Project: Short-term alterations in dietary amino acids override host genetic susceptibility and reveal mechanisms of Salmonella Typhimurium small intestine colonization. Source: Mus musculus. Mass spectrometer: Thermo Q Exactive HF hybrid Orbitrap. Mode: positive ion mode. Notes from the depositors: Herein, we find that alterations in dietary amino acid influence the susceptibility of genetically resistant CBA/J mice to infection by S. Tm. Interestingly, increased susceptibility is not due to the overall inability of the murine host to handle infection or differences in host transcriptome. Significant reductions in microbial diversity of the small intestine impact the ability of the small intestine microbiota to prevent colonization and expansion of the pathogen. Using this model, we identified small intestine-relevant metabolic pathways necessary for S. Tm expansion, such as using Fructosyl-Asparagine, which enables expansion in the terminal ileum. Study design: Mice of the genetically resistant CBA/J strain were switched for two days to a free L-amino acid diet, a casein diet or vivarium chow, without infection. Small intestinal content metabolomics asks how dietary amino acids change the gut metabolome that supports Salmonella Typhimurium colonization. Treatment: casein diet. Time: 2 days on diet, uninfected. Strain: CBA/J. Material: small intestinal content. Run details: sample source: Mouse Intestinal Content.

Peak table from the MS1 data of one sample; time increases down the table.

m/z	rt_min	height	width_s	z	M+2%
778.372	8.96	1.2e6	6	-	-
417.245	8.96	7.7e5	5	-	-
487.324	8.96	7.5e5	5	-	-
706.355	8.96	7.2e5	5	-	-
566.767	8.96	5.9e5	4	2	-
342.139	8.97	1.8e6	5	1	-
474.292	8.97	7.4e5	4	1	-
587.340	8.97	7.2e5	6	1	-
247.140	8.97	6.1e5	10	-	-
409.208	8.97	5.4e5	5	1	-
276.192	8.99	5.5e5	5	-	-
976.447	8.99	1.8e6	6	1	12
410.725	8.99	1.3e6	5	2	-
290.207	9.00	8.3e5	5	1	-
475.287	9.00	9.5e5	5	1	-
403.230	9.00	6.8e5	6	1	-
527.158	9.00	6.3e5	6	1	-
361.208	9.01	1.9e6	6	1	-
453.209	9.01	1.2e6	7	2	-
522.203	9.01	1.1e6	6	-	-
601.366	9.01	2.3e6	5	1	6
312.166	9.01	5.5e5	6	-	-
961.446	9.02	7.8e5	5	-	-
136.590	9.02	5.7e5	4	-	-
242.642	9.02	8.7e5	5	-	-
490.287	9.02	6.8e5	5	-	-
341.218	9.02	1.2e6	9	-	-
401.178	9.02	6.2e5	5	-	-
361.244	9.03	1.9e6	4	1	-
262.103	9.03	1.0e6	5	-	-
422.240	9.03	7.6e5	5	1	-
336.140	9.03	6.8e5	6	-	-
193.082	9.03	2.0e6	4	1	-
234.108	9.03	1.4e6	5	1	-
190.082	9.03	1.1e6	4	-	-
356.193	9.03	8.4e5	5	-	-
459.292	9.04	1.1e6	6	-	-
435.202	9.04	9.7e5	4	-	-
365.185	9.05	1.5e6	4	1	-
403.255	9.05	9.9e5	5	1	-
519.302	9.06	1.0e6	8	-	-
369.188	9.06	5.8e5	4	-	-
440.225	9.06	3.3e6	4	1	4
360.224	9.06	8.7e5	6	-	-
404.250	9.06	6.3e5	6	-	-
333.140	9.06	1.3e6	6	-	-
503.282	9.06	9.3e5	4	-	-
507.785	9.07	1.9e6	4	2	-
261.119	9.07	3.1e6	4	1	-
388.230	9.07	1.0e6	6	-	-
326.182	9.07	8.9e5	3	1	-
626.289	9.07	7.1e5	5	-	-
774.399	9.07	6.8e5	4	1	-
202.082	9.07	5.6e5	4	-	-
591.335	9.08	6.1e5	4	-	-
389.239	9.08	2.4e6	4	1	-
244.129	9.08	2.0e6	4	1	-
220.093	9.08	1.9e6	4	1	-
593.304	9.08	8.5e5	4	1	-
471.293	9.08	8.4e5	7	-	-
342.177	9.08	6.9e5	4	1	-
402.246	9.08	5.7e5	4	-	-
374.240	9.09	3.1e6	3	1	-
517.298	9.09	9.0e5	5	1	-
542.330	9.09	1.8e6	3	1	-
556.272	9.09	5.4e5	3	1	-
493.244	9.10	6.0e5	4	1	-
176.116	9.11	2.0e6	1	-	-
453.737	9.11	5.6e5	3	2	-
158.092	9.12	1.4e6	1	-	-
260.197	9.12	5.5e5	5	-	-
358.185	9.13	2.6e6	10	-	-
70.065	9.13	8.4e5	1	-	-
175.112	9.13	1.0e6	4	-	-
157.074	9.13	9.7e5	6	-	-
156.080	9.13	5.8e5	7	-	-
175.128	9.14	7.8e5	6	-	-
158.092	9.14	3.7e6	2	-	-
175.126	9.14	1.2e6	5	-	-
263.087	9.15	1.2e6	5	-	-
111.055	9.15	1.1e6	6	-	-
157.108	9.15	6.8e5	2	-	-
251.069	9.15	6.6e5	5	-	-
177.123	9.16	2.6e6	7	1	-
350.227	9.16	1.2e6	5	-	-
871.565	9.16	9.3e5	5	1	-
174.533	9.16	1.3e6	7	-	-
175.707	9.16	1.3e6	7	-	-
70.065	9.16	1.3e6	1	-	-
174.531	9.16	5.9e5	7	-	-
697.453	9.17	2.7e6	4	-	-
839.362	9.17	6.1e5	6	1	-
116.070	9.17	3.3e6	6	1	-
524.346	9.18	1.3e6	4	-	-
197.101	9.18	1.2e6	7	-	-
698.457	9.18	8.8e5	4	-	-
408.234	9.18	7.8e5	6	2	-
652.805	9.18	7.0e5	4	-	-
434.187	9.18	6.0e5	6	-	-
815.461	9.18	8.3e5	6	1	-
260.172	9.19	2.2e6	5	1	-
175.115	9.20	3.7e6	3	-	-
74.096	9.20	2.9e6	1	-	-
364.730	9.20	6.4e5	4	-	-
707.318	9.20	6.0e5	6	2	-
158.092	9.21	2.4e6	2	-	-
317.218	9.21	5.4e5	6	-	-
244.166	9.22	3.3e6	8	1	-
811.400	9.22	1.2e6	10	1	-
347.679	9.23	1.5e6	5	2	-
415.242	9.23	9.4e5	4	2	-
70.065	9.23	8.5e5	4	-	-
490.287	9.23	7.5e5	7	-	-
616.775	9.23	6.1e5	4	2	-
265.195	9.24	1.4e6	5	2	-
414.236	9.24	1.2e6	6	-	-
811.901	9.24	1.0e6	9	-	-
311.195	9.24	6.5e5	5	-	-
693.346	9.25	1.2e6	6	-	-
272.202	9.26	8.5e5	5	-	-
618.320	9.27	9.3e5	6	1	-
343.209	9.27	1.3e6	7	-	-
414.570	9.27	8.6e5	6	3	-
445.277	9.27	8.2e5	7	-	-
373.226	9.27	7.7e5	5	2	-
333.213	9.28	3.0e6	5	1	-
374.240	9.28	1.5e6	5	1	-
347.229	9.28	6.8e5	5	1	-
657.320	9.28	6.0e5	5	-	-
235.092	9.29	2.9e6	4	1	-
466.214	9.29	2.9e6	4	1	3
491.282	9.30	6.1e5	4	-	-
74.096	9.30	2.9e6	10	-	-
718.885	9.30	5.8e5	6	-	-
403.230	9.31	6.2e5	4	1	-
373.219	9.31	1.4e6	7	1	-
461.271	9.31	1.6e6	5	1	-
518.829	9.31	1.1e6	6	2	-
247.104	9.31	9.7e5	4	1	-
364.135	9.31	6.8e5	6	-	-
517.298	9.31	6.4e5	5	-	-
503.282	9.31	5.7e5	8	-	-
404.250	9.31	5.6e5	6	-	-
273.175	9.32	1.7e6	8	-	-
315.202	9.32	1.7e6	12	1	-
310.151	9.32	5.4e5	5	-	-
349.697	9.32	1.2e6	5	-	-
528.788	9.32	6.9e5	4	2	-
519.314	9.32	5.8e5	4	-	-
404.731	9.33	5.4e5	3	2	-
663.854	9.34	1.7e6	5	2	-
487.287	9.34	5.4e5	6	1	-
848.864	9.34	6.1e5	4	-	-
292.114	9.35	6.8e5	5	-	-
388.255	9.36	1.2e6	5	1	-
520.254	9.36	9.9e5	6	-	-
869.472	9.37	3.1e6	5	1	16
839.388	9.37	1.7e6	5	1	11
446.261	9.37	7.2e5	6	1	-
848.363	9.37	6.6e5	4	1	-
102.091	9.37	6.2e5	6	-	-
528.314	9.37	8.7e5	5	1	-
769.051	9.37	5.7e5	5	-	-
436.243	9.38	1.1e6	4	-	-
855.972	9.38	1.9e6	5	2	-
112.076	9.38	8.3e5	6	-	-
768.717	9.38	6.6e5	7	-	-
246.181	9.39	3.4e6	5	1	-
426.245	9.39	1.9e6	8	1	-
146.662	9.39	8.3e5	6	-	-
345.182	9.39	7.0e5	6	-	-
689.357	9.39	6.6e5	6	1	-
293.218	9.39	2.6e6	4	1	-
347.229	9.39	8.4e5	5	-	-
147.566	9.39	7.6e5	6	-	-
101.107	9.39	6.6e5	5	-	-
148.110	9.40	2.6e6	5	1	-
174.135	9.40	1.3e6	5	1	-
768.383	9.40	5.8e5	4	-	-
169.095	9.41	1.2e6	5	-	-
856.975	9.41	8.0e5	5	-	-
699.403	9.41	5.9e5	5	-	-
457.276	9.41	1.9e6	6	1	-
510.253	9.41	8.0e5	4	-	-
131.083	9.41	6.4e5	4	-	-
147.110	9.41	2.2e6	1	-	-
637.793	9.41	6.7e5	5	-	-
516.323	9.41	5.3e5	6	-	-
374.239	9.42	1.1e6	6	1	-
400.718	9.42	9.7e5	5	2	-
147.117	9.42	1.7e6	6	-	-
386.239	9.42	9.1e5	13	-	-
423.761	9.42	5.6e5	5	-	-
74.096	9.43	2.6e6	1	-	-
356.156	9.43	6.9e5	6	-	-
147.121	9.43	6.5e5	5	-	-
515.319	9.43	2.0e6	5	-	-
844.506	9.43	1.4e6	4	1	-
541.298	9.43	8.1e5	5	-	-
849.720	9.43	7.6e5	4	3	-
328.186	9.43	6.8e5	4	-	-
406.157	9.43	6.6e5	6	-	-
289.187	9.44	9.2e5	5	-	-
271.152	9.44	6.3e5	4	2	-
407.215	9.44	5.4e5	5	-	-
116.070	9.44	3.3e6	1	-	-
74.096	9.44	2.8e6	1	-	-
375.224	9.44	2.5e6	6	1	-
423.259	9.44	2.0e6	4	-	-
115.086	9.45	9.7e5	2	-	-
432.245	9.45	1.0e6	5	1	-
406.212	9.45	3.0e6	5	-	-
443.261	9.45	6.1e5	7	-	-
475.738	9.46	1.8e6	5	2	-
115.086	9.47	1.6e6	1	-	-
538.274	9.47	6.6e5	5	2	-
490.251	9.47	5.6e5	7	1	-
514.298	9.47	9.7e5	7	-	-
115.087	9.48	1.6e6	3	1	-
521.239	9.48	3.5e6	5	1	5
461.271	9.48	1.5e6	6	-	-
426.276	9.48	9.2e5	6	2	-
299.135	9.48	8.1e5	6	-	-
679.876	9.48	5.9e5	4	-	-
448.276	9.49	7.2e5	5	1	-
285.119	9.49	2.8e6	6	-	-
346.216	9.50	7.9e5	9	-	-
374.215	9.50	1.4e6	6	-	-
432.256	9.50	6.0e5	5	1	-
434.237	9.51	1.7e6	6	-	-
387.198	9.51	8.9e5	7	-	-
556.320	9.51	5.7e5	5	-	-
275.052	9.52	1.2e6	4	1	-
434.739	9.52	7.5e5	5	-	-
298.151	9.52	6.3e5	5	-	-
317.193	9.53	1.4e6	10	1	-
262.103	9.53	1.1e6	6	-	-
221.077	9.53	7.8e5	6	-	-
487.287	9.53	1.1e6	9	1	-
678.385	9.53	5.6e5	4	2	-
247.154	9.53	5.5e5	5	1	-
546.324	9.54	1.1e6	6	-	-
516.289	9.54	5.3e5	5	-	-
406.145	9.55	9.4e5	5	1	-
549.793	9.55	8.6e5	6	2	-
376.146	9.55	6.8e5	5	-	-
545.304	9.55	6.4e5	6	-	-
418.229	9.55	5.4e5	5	-	-
359.204	9.56	1.8e6	7	-	-
260.053	9.57	2.0e6	5	1	-
454.241	9.57	1.9e6	5	1	4
389.214	9.57	1.4e6	5	1	-
476.271	9.57	1.2e6	6	-	-
397.256	9.59	1.2e6	6	1	-
475.287	9.59	6.9e5	9	1	-
461.753	9.59	6.2e5	7	-	-
416.250	9.59	7.8e5	6	-	-
565.783	9.60	5.4e5	4	2	-
520.754	9.60	9.3e5	4	1	-
319.198	9.60	6.7e5	4	-	-
383.204	9.60	5.9e5	5	1	-
462.287	9.61	3.3e6	5	2	-
431.261	9.61	2.2e6	11	1	-
488.283	9.61	8.0e5	6	1	-
593.377	9.62	7.3e5	5	-	-
401.214	9.62	5.5e5	7	1	-
408.763	9.62	9.2e5	5	2	-
402.235	9.62	8.7e5	6	1	-
297.192	9.62	7.5e5	5	2	-
372.224	9.62	6.7e5	9	-	-
400.230	9.62	6.0e5	10	-	-
408.234	9.62	5.7e5	9	-	-
386.214	9.64	1.8e6	6	1	-
438.235	9.64	1.3e6	5	1	-
685.375	9.64	7.3e5	5	2	-
415.242	9.64	1.1e6	7	-	-
381.188	9.64	6.6e5	7	-	-
700.326	9.65	2.3e6	5	1	-
303.177	9.65	9.9e5	5	1	-
502.298	9.65	8.4e5	6	1	-
431.236	9.66	1.1e6	5	1	-
462.256	9.66	1.1e6	8	1	-
445.277	9.66	8.2e5	5	-	-
475.251	9.66	9.4e5	5	1	-
430.241	9.66	8.2e5	8	-	-
357.221	9.66	5.4e5	5	-	-
787.430	9.66	9.1e5	7	1	-
417.245	9.67	1.5e6	6	1	-
360.224	9.68	2.1e6	5	-	-
257.124	9.68	1.6e6	4	1	-
361.208	9.68	9.8e5	5	-	-
522.203	9.69	1.7e6	16	-	-
574.332	9.69	1.4e6	5	2	-
378.750	9.69	1.0e6	6	-	-
219.134	9.69	9.5e5	5	1	-
331.197	9.70	3.9e6	6	1	-
449.238	9.70	1.1e6	5	2	-
374.240	9.70	8.2e5	5	-	-
378.248	9.70	2.9e6	6	-	-
359.192	9.70	6.8e5	9	-	-
575.315	9.70	6.1e5	6	-	-
346.208	9.72	2.6e6	9	1	-
375.199	9.72	2.4e6	5	1	-
275.171	9.72	3.3e6	11	1	70
650.335	9.72	1.2e6	5	1	-
328.161	9.72	7.1e5	9	-	-
517.273	9.73	9.8e5	5	-	-
416.298	9.74	8.0e5	5	1	-
208.653	9.74	7.1e5	5	2	-
571.315	9.75	1.3e6	6	2	-
661.351	9.75	9.6e5	5	1	-
457.204	9.75	9.4e5	5	-	-
432.220	9.75	5.3e5	6	-	-
314.171	9.76	9.5e5	5	1	-
532.309	9.76	7.5e5	10	1	-
222.656	9.76	2.3e6	6	2	-
335.703	9.76	9.1e5	5	2	-
454.218	9.77	1.4e6	5	2	-
233.138	9.78	5.7e5	5	-	-
344.181	9.78	1.1e6	6	-	-
404.225	9.79	9.4e5	6	1	-
397.256	9.79	1.8e6	7	1	-
416.225	9.80	3.7e6	5	1	-
271.104	9.80	7.6e5	6	-	-
513.351	9.80	7.4e5	10	1	-
500.680	9.80	5.5e5	5	2	-
257.179	9.80	1.5e6	10	1	-
400.148	9.81	5.7e5	6	-	-
684.255	9.82	1.2e6	9	-	-
399.144	9.83	3.1e6	6	-	-
474.267	9.83	2.3e6	5	1	4
285.119	9.83	2.1e6	5	1	-
456.743	9.83	1.9e6	4	2	-
447.256	9.83	1.3e6	9	-	-
755.811	9.83	9.6e5	5	1	-
403.230	9.83	6.9e5	4	-	-
386.214	9.83	6.5e5	6	1	-
320.201	9.83	6.4e5	4	-	-
211.642	9.84	7.7e5	6	2	-
422.276	9.84	1.8e6	5	1	-
755.310	9.84	1.3e6	5	1	-
402.235	9.84	1.1e6	6	-	-
333.177	9.84	8.8e5	6	1	-
390.234	9.85	7.1e5	6	-	-
479.788	9.85	8.5e5	5	2	-
487.360	9.86	2.3e6	5	1	-
361.183	9.86	1.9e6	5	-	-
418.229	9.86	7.4e5	6	1	-
574.319	9.86	7.1e5	5	1	-
244.184	9.87	1.2e6	6	2	-
416.214	9.87	5.4e5	5	-	-
279.155	9.87	8.6e5	7	1	-
672.295	9.87	5.3e5	4	1	-
333.188	9.88	2.2e6	5	1	-
461.272	9.89	1.3e6	10	-	-
342.141	9.89	7.7e5	6	1	-
570.294	9.89	5.7e5	5	2	-
388.292	9.90	1.4e6	5	-	-
314.146	9.90	1.4e6	7	1	-
386.167	9.90	1.2e6	6	1	-
337.203	9.90	5.5e5	5	2	-
433.740	9.91	9.4e5	5	2	-
575.314	9.91	9.4e5	5	1	-
695.279	9.91	6.6e5	5	1	-
420.245	9.91	5.5e5	9	-	-
320.218	9.92	8.9e5	4	-	-
372.224	9.92	8.0e5	8	1	-
319.161	9.93	2.2e6	6	-	-
208.653	9.93	8.1e5	5	2	-
434.260	9.93	7.0e5	5	1	-
570.324	9.93	1.5e6	11	-	-
663.380	9.93	1.2e6	7	-	-
416.298	9.93	7.8e5	5	1	-
388.219	9.94	8.7e5	6	1	-
84.081	9.94	8.2e5	7	-	-
205.132	9.94	5.8e5	5	-	-
407.261	9.95	6.2e5	4	1	-
405.209	9.95	2.0e6	5	1	-
663.882	9.95	1.0e6	7	2	-
362.203	9.96	1.2e6	5	1	-
535.293	9.96	8.3e5	5	2	-
524.256	9.96	6.1e5	4	1	-
373.214	9.96	6.0e5	6	2	-
607.297	9.98	6.1e5	6	3	-
156.077	9.98	2.4e6	31	-	-
285.119	9.98	1.7e6	5	1	-
333.177	9.98	2.2e6	6	1	-
374.214	9.98	6.4e5	5	1	-
254.653	9.99	9.1e5	11	-	-
910.943	9.99	7.4e5	6	2	-
432.245	9.99	5.9e5	6	-	-
376.219	10.00	1.3e6	8	-	-
910.441	10.01	8.3e5	5	1	-
468.293	10.01	6.5e5	7	-	-
394.237	10.01	6.5e5	5	-	-
205.118	10.02	2.1e6	5	1	-
405.198	10.02	1.2e6	5	1	-
337.171	10.02	9.5e5	18	-	-
737.367	10.02	8.0e5	5	1	-
271.104	10.02	6.5e5	11	-	-
